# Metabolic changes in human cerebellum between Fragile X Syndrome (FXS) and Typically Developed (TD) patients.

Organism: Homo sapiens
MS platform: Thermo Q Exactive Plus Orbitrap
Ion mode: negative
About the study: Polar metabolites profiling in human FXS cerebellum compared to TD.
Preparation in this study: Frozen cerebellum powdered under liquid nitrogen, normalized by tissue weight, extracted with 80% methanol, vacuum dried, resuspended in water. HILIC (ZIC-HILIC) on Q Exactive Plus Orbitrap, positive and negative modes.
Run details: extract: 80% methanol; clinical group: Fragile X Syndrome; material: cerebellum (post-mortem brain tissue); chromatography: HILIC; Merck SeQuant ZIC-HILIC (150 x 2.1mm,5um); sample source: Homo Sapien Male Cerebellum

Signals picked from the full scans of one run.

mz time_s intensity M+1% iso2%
183.138 267 2.3e4 - -
211.073 267 2.3e4 - -
253.084 267 2.0e4 - -
93.017 267 1.8e4 - -
75.007 269 1.2e5 - -
120.065 269 9.9e4 - -
214.073 269 5.0e4 - -
158.046 269 4.8e4 - -
133.040 269 4.7e4 - -
203.093 269 4.3e4 - -
158.071 269 4.2e4 - -
127.050 269 4.1e4 - -
162.078 269 3.9e4 - -
178.061 269 3.8e4 - -
233.972 269 3.7e4 - -
188.057 269 3.6e4 - -
174.067 269 3.5e4 - -
132.019 269 3.3e4 - -
179.057 269 2.6e4 - -
151.062 269 2.3e4 - -
177.041 269 2.1e4 - -
197.082 269 1.9e4 - -
134.046 270 1.3e5 - -
219.106 270 1.1e5 - -
97.028 270 2.7e4 - -
200.173 270 2.5e4 - -
253.121 270 1.8e4 - -
281.099 272 1.3e5 - -
116.930 272 5.0e4 - -
708.350 272 3.0e4 78 -
136.996 272 2.7e4 - -
99.044 272 2.5e4 - -
160.949 273 3.3e4 - -
147.027 273 3.0e4 - -
142.050 273 2.2e4 - -
190.848 273 2.1e4 - -
112.050 275 1.6e5 - -
101.060 275 1.4e5 - -
155.070 275 2.6e4 - -
116.932 275 2.1e4 - -
